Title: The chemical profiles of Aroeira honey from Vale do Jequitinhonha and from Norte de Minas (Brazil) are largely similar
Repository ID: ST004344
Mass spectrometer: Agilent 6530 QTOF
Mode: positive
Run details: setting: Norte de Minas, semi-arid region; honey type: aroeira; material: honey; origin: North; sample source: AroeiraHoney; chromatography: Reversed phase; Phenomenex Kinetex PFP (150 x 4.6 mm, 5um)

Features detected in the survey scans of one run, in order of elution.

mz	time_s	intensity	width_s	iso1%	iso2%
111.088	661	1.4e3	11	-	-
361.147	661	1.3e3	9	-	-
371.032	661	1.1e3	2	-	-
147.078	661	1.0e3	13	-	-
334.157	661	1.0e3	13	-	-
256.108	661	2.1e3	6	-	-
201.121	661	1.8e3	40	-	-
187.085	661	1.6e3	2	-	-
353.302	661	1.3e3	13	-	-
295.188	661	1.2e3	6	-	-
289.176	661	1.1e3	9	-	-
281.135	662	1.9e3	7	-	-
188.071	662	1.2e3	7	-	-
207.138	662	1.1e3	4	-	-
475.325	662	1.7e3	5	-	-
265.022	662	1.6e3	26	-	-
241.067	662	1.3e3	7	-	-
114.946	662	1.2e3	4	-	-
331.108	662	1.1e3	6	-	-
321.130	663	3.3e3	5	-	-
373.179	663	1.7e3	8	34	-
247.129	663	3.6e3	6	-	-
267.113	663	1.7e3	6	-	-
189.126	664	1.2e3	6	-	-
449.789	664	1.6e3	21	-	-
408.158	664	1.1e3	4	-	-
227.117	665	2.6e3	5	-	-
348.084	665	1.6e3	23	-	-
207.097	665	1.3e3	6	-	-
317.160	665	1.2e3	4	-	-
323.139	665	4.1e3	4	-	-
205.097	665	3.1e3	4	-	-
161.058	666	1.8e3	6	-	-
307.064	666	1.7e3	5	-	-
307.112	666	1.3e3	3	-	-
249.109	666	1.3e3	9	-	-
119.024	666	1.1e3	7	-	-
291.082	666	1.1e3	3	-	-
217.103	666	1.0e3	18	-	-
397.139	666	4.7e3	4	24	-
345.153	666	3.1e3	5	-	-
127.073	666	1.1e3	7	-	-
245.134	667	1.7e3	5	-	-
146.059	667	1.4e3	13	-	-
403.130	667	1.2e3	7	-	-
335.143	667	1.0e3	3	-	-
387.095	667	2.8e3	4	26	-
348.122	667	1.6e3	7	-	-
228.062	667	1.5e3	5	-	-
263.126	667	1.4e3	4	-	-
163.111	667	1.1e3	3	-	-
365.110	668	3.0e3	7	-	-
351.134	668	1.8e3	7	-	-
309.128	668	1.5e3	7	-	-
391.127	668	1.4e3	3	-	-
137.962	668	1.4e3	7	-	-
327.140	668	1.7e3	9	-	-
375.191	668	1.2e3	4	-	-
261.041	668	1.0e3	5	-	-
285.129	669	2.9e3	4	31	-
217.049	669	1.8e3	12	-	-
201.078	669	1.7e3	7	-	-
317.157	669	1.1e3	7	-	-
477.824	669	1.0e3	7	-	-
124.038	669	1.0e3	4	-	-
109.068	669	1.7e3	4	-	-
148.038	669	1.5e3	4	-	-
407.125	669	1.2e3	6	-	-
289.130	669	1.2e3	5	-	-
159.082	669	1.1e3	6	-	-
160.075	669	1.0e3	17	-	-
278.136	670	2.6e3	4	-	-
162.055	670	1.3e3	4	-	-
162.111	670	1.1e3	6	-	-
344.147	670	1.7e3	6	-	-
126.965	670	1.1e3	33	-	-
251.124	670	1.1e3	10	-	-
443.801	670	1.1e3	17	-	-
373.185	670	1.0e3	5	-	-
120.044	671	2.3e3	6	-	-
393.300	671	1.6e3	9	-	-
363.109	671	1.2e3	5	-	-
105.069	671	3.8e3	5	-	-
657.366	671	3.3e3	4	34	-
340.177	671	3.1e3	5	44	-
321.128	671	2.2e3	10	-	-
267.109	671	1.7e3	3	-	-
100.930	671	1.5e3	8	-	-
169.121	671	1.4e3	6	-	-
141.957	671	1.4e3	18	-	-
127.037	671	1.4e3	24	-	-
444.245	671	1.1e3	5	-	-
158.060	671	1.1e3	7	-	-
376.233	671	1.0e3	5	-	-
125.095	671	1.0e3	11	-	-
170.995	671	1.0e3	51	-	-
151.110	672	3.4e3	5	-	-
123.114	672	3.0e3	8	-	-
109.065	672	1.9e3	6	-	-
348.161	672	1.3e3	8	-	-
325.115	672	1.1e3	21	-	-
553.282	672	4.8e3	4	31	-
331.174	672	2.0e3	5	-	-
287.143	672	1.7e3	19	-	-
370.137	672	1.6e3	3	-	-
133.099	672	1.5e3	10	-	-
150.125	672	1.4e3	29	-	-
548.329	672	1.3e3	3	-	-
273.216	672	1.1e3	8	-	-
119.087	672	1.1e3	4	-	-
160.989	673	3.3e3	6	-	-
251.088	673	2.6e3	6	-	-
305.063	673	1.9e3	5	-	-
311.143	673	1.6e3	6	-	-
420.204	673	1.2e3	6	-	-
134.891	673	1.2e3	18	-	-
317.114	673	1.1e3	10	-	-
269.131	673	1.0e3	9	-	-
248.093	673	1.8e3	4	-	-
445.174	673	1.7e3	5	-	-
182.189	673	1.6e3	10	-	-
348.122	673	1.6e3	16	-	-
517.222	673	1.1e3	3	-	-
483.175	674	3.6e3	5	27	-
108.078	674	2.9e3	83	-	-
297.239	674	2.3e3	6	-	-
459.163	674	2.0e3	3	-	-
312.116	674	1.8e3	6	-	-
268.064	674	1.6e3	22	-	-
315.154	674	1.5e3	11	-	-
283.085	674	1.4e3	4	-	-
105.033	674	1.2e3	25	-	-
229.137	674	1.2e3	3	-	-
139.110	674	1.1e3	12	-	-
146.062	674	1.0e3	4	-	-
299.141	674	2.6e3	5	-	-
329.165	674	2.5e3	12	-	-
229.140	674	1.4e3	7	-	-
198.126	674	1.3e3	5	-	-
261.126	674	1.2e3	7	-	-
128.950	675	2.1e3	46	-	-
307.112	675	1.1e3	4	-	-
360.273	676	2.7e3	4	-	-
489.161	676	2.0e3	3	-	-
116.930	676	1.2e3	16	-	-
255.084	676	1.2e3	6	-	-
109.025	676	1.0e3	7	-	-
371.165	676	3.8e3	9	-	-
231.147	676	3.6e3	5	-	-
136.111	677	1.8e3	10	-	-
213.138	677	1.7e3	5	-	-
274.169	677	1.2e3	6	-	-
308.090	677	1.2e3	5	-	-
347.197	677	1.1e3	5	-	-
186.091	677	1.1e3	4	-	-
239.123	678	2.2e3	10	-	-
159.081	678	1.6e3	6	-	-
144.043	678	2.8e3	4	-	-
118.064	678	2.2e3	6	-	-
245.076	678	1.5e3	12	-	-
198.124	678	1.1e3	5	-	-
253.103	679	1.9e3	12	-	-
116.976	679	1.5e3	4	-	-
114.091	679	1.2e3	26	-	-
334.147	679	1.1e3	3	-	-
211.063	679	2.1e3	5	-	-
135.115	679	2.1e3	13	-	-
207.031	679	1.4e3	5	-	-
446.799	679	1.0e3	7	-	-
109.100	680	3.7e3	12	-	-
195.096	680	1.9e3	5	-	-
273.100	680	1.8e3	6	-	-
373.181	680	1.5e3	6	-	-
299.108	680	1.4e3	6	-	-
397.148	680	1.3e3	6	-	-
265.019	680	1.2e3	4	-	-
254.078	680	2.2e3	4	-	-
123.116	680	1.6e3	10	-	-
281.043	680	1.0e3	12	-	-
118.917	681	2.8e3	76	-	-
211.129	681	2.6e3	4	-	-
446.170	681	2.0e3	7	-	-
179.143	681	1.6e3	7	-	-
349.099	681	4.0e3	32	-	-
153.127	681	2.0e3	7	-	-
417.143	681	1.5e3	5	-	-
343.141	681	1.1e3	5	-	-
136.075	681	1.1e3	2	-	-
409.181	682	1.7e3	3	-	-
198.127	682	1.6e3	5	-	-
133.065	682	1.4e3	4	-	-
289.130	682	1.3e3	7	-	-
141.089	682	1.9e3	4	-	-
315.157	682	1.5e3	5	-	-
151.073	682	1.3e3	9	-	-
362.189	683	3.8e3	4	30	-
271.149	683	2.3e3	9	-	-
420.202	683	1.6e3	6	-	-
279.159	683	1.4e3	6	-	-
701.391	684	1.6e3	7	-	-
239.087	684	1.3e3	6	-	-
111.089	684	1.6e3	7	-	-
311.146	684	1.5e3	2	-	-
303.146	684	1.3e3	7	-	-
489.162	684	1.1e3	4	-	-
149.056	685	1.9e3	5	-	-
347.164	685	1.4e3	17	-	-
327.129	685	1.2e3	8	-	-
368.066	685	1.2e3	16	-	-
397.150	685	1.1e3	3	-	-
153.087	685	1.1e3	7	-	-
323.142	685	1.0e3	7	-	-
248.075	685	4.2e3	6	-	-
538.143	685	2.7e3	4	-	-
367.141	685	2.7e3	5	-	-
255.087	685	2.1e3	7	-	-
315.152	685	1.8e3	7	-	-
240.991	685	1.7e3	6	-	-
287.016	685	1.4e3	6	-	-
245.074	685	1.3e3	8	-	-
309.089	685	1.3e3	5	-	-
167.066	685	1.2e3	7	-	-
225.013	686	4.5e3	5	-	-
559.113	686	4.4e3	3	-	-
108.054	686	4.2e3	6	-	-
349.096	686	3.8e3	12	-	-
265.035	686	3.3e3	6	-	-
264.050	686	3.3e3	6	-	-
385.079	686	3.3e3	5	-	-
217.036	686	3.1e3	5	-	-
177.991	686	3.1e3	5	-	-
160.988	686	2.8e3	5	-	-
163.003	686	2.7e3	3	-	-
575.090	686	2.4e3	4	33	-
227.009	686	2.1e3	3	-	-
107.047	686	1.9e3	6	-	-
423.077	686	1.9e3	2	-	-
398.116	686	1.8e3	3	-	-
249.069	686	1.8e3	7	-	-
399.078	686	1.7e3	3	-	-
403.120	686	1.5e3	5	-	-
222.018	686	1.5e3	4	-	-
202.007	686	1.5e3	4	-	-
223.024	686	1.4e3	6	-	-
433.113	686	1.4e3	4	-	-
178.977	686	1.4e3	5	-	-
352.098	686	1.4e3	7	-	-
180.990	686	1.3e3	4	-	-
111.086	686	1.3e3	15	-	-
349.178	686	1.2e3	12	-	-
213.043	686	1.2e3	5	-	-
193.048	686	1.2e3	8	-	-
467.185	686	1.1e3	6	-	-
233.073	686	1.1e3	4	-	-
421.203	686	1.1e3	7	-	-
159.009	686	1.1e3	4	-	-
109.025	686	1.1e3	9	-	-
127.976	686	1.0e3	5	-	-
391.136	686	1.0e3	4	-	-
220.024	686	4.0e3	4	-	-
439.053	686	3.9e3	3	-	-
427.100	686	3.5e3	6	-	-
597.307	686	3.5e3	4	-	-
210.967	686	3.4e3	5	-	-
377.084	686	2.9e3	5	-	-
255.115	686	2.8e3	8	-	-
389.117	686	2.6e3	4	-	-
521.165	686	2.6e3	4	47	61
375.071	686	2.5e3	4	-	-
191.000	686	2.3e3	4	-	-
329.166	686	2.3e3	6	-	-
455.028	686	2.2e3	4	-	-
483.168	686	1.8e3	6	-	-
262.975	686	1.8e3	7	-	-
194.994	686	1.7e3	4	-	-
581.104	686	1.7e3	2	-	-
186.040	686	1.6e3	4	-	-
455.100	686	1.6e3	2	-	-
161.025	686	1.6e3	4	-	-
378.087	686	1.5e3	3	-	-
226.015	686	1.4e3	4	-	-
348.086	686	1.4e3	19	-	-
464.100	686	1.4e3	2	-	-
358.107	686	1.4e3	4	-	-
123.073	686	1.4e3	5	-	-
576.162	686	1.3e3	3	-	-
277.095	686	1.3e3	3	-	-
335.140	686	1.2e3	7	-	-
105.031	686	1.0e3	4	-	-
127.035	686	1.0e3	15	-	-
193.015	687	4.4e3	5	-	-
302.992	687	4.1e3	5	-	-
178.996	687	2.8e3	6	-	-
221.064	687	2.4e3	5	-	-
363.111	687	1.9e3	5	-	-
106.038	687	1.8e3	5	-	-
252.058	687	1.7e3	6	-	-
147.979	687	1.6e3	4	-	-
273.001	687	1.4e3	5	-	-
223.091	687	1.4e3	8	-	-
332.137	687	1.4e3	14	-	-
213.040	687	1.3e3	6	-	-
320.113	687	1.3e3	5	-	-
189.043	687	1.2e3	6	-	-
132.994	687	1.1e3	4	-	-
305.152	687	1.1e3	10	-	-
359.171	687	1.1e3	4	-	-
325.156	687	1.0e3	6	-	-
493.224	687	3.6e3	5	41	-
254.111	687	2.3e3	5	-	-
365.105	687	2.1e3	18	-	-
209.008	687	2.0e3	4	-	-
369.062	687	1.9e3	8	-	-
198.124	687	1.9e3	12	-	-
377.177	687	1.6e3	6	-	-
408.157	687	1.4e3	4	-	-
287.144	687	1.3e3	6	-	-
305.092	687	1.2e3	15	-	-
384.194	687	1.1e3	6	-	-
541.206	687	1.0e3	3	-	-
165.051	688	3.1e3	5	-	-
393.152	688	3.0e3	4	-	-
144.170	688	1.8e3	7	-	-
129.099	688	1.8e3	48	-	-
352.094	688	1.2e3	7	-	-
221.108	688	1.2e3	4	-	-
336.101	688	1.2e3	6	-	-
123.094	688	3.0e3	7	-	-
136.072	688	1.9e3	3	-	-
191.103	688	1.0e3	4	-	-
137.093	689	3.2e3	8	-	-
207.134	689	3.0e3	9	-	-
210.146	689	1.3e3	4	-	-
261.041	689	1.1e3	4	-	-
204.004	689	1.1e3	3	-	-
225.145	689	4.7e3	4	24	-
174.088	689	2.1e3	5	-	-
109.064	689	1.9e3	13	-	-
211.125	689	1.8e3	7	-	-
111.042	689	1.3e3	22	-	-
239.086	689	1.3e3	9	-	-
350.099	689	1.2e3	9	-	-
320.219	689	1.2e3	4	-	-
216.977	689	1.0e3	16	-	-
375.132	690	2.6e3	5	-	-
151.110	690	2.0e3	7	-	-
144.040	690	1.9e3	4	-	-
393.144	690	1.8e3	2	-	-
163.109	690	1.6e3	8	-	-
249.104	690	1.4e3	4	-	-
155.102	690	1.3e3	7	-	-
153.129	690	1.1e3	4	-	-
147.111	690	1.0e3	2	-	-
288.193	690	3.0e3	9	-	-
373.178	690	2.0e3	10	-	-
297.239	690	1.4e3	7	-	-
230.007	691	2.1e3	4	-	-
265.022	691	1.1e3	6	-	-
120.076	691	1.9e3	7	-	-
441.799	691	1.4e3	49	48	-
348.117	692	1.6e3	9	-	-
374.148	692	1.4e3	3	-	-
270.085	692	3.0e3	4	-	-
395.201	692	1.5e3	11	-	-
109.069	692	1.4e3	6	-	-
114.088	692	1.3e3	33	-	-
407.192	692	1.3e3	5	-	-
477.821	692	1.3e3	21	-	-
167.030	693	1.1e3	11	-	-
267.115	693	4.5e3	6	-	-
283.140	693	3.4e3	4	-	-
384.204	693	3.2e3	4	45	-
163.071	693	2.2e3	11	-	-
100.929	693	1.7e3	36	-	-
265.019	693	1.6e3	8	-	-
116.973	693	1.3e3	15	-	-
253.100	693	1.1e3	4	-	-
410.172	694	1.9e3	4	-	-
172.035	694	1.7e3	9	-	-
195.098	694	1.4e3	4	-	-
139.109	694	1.3e3	5	-	-
167.104	694	1.1e3	8	-	-
745.419	694	1.0e3	4	-	-
263.151	694	4.7e3	8	29	-
331.103	694	3.2e3	3	-	-
445.795	694	2.5e3	89	-	-
377.144	694	2.0e3	4	-	-
392.185	694	2.0e3	3	-	-
161.056	694	1.5e3	17	-	-
133.061	694	1.1e3	9	-	-
397.140	694	1.1e3	10	-	-
122.128	694	1.0e3	6	-	-
315.148	695	4.6e3	7	-	-
171.145	695	3.6e3	5	-	-
300.157	695	2.9e3	5	-	-
235.091	695	2.6e3	13	-	-
461.184	695	2.1e3	4	-	-
436.184	695	2.0e3	4	-	-
124.987	695	2.0e3	4	-	-
253.138	695	1.5e3	11	-	-
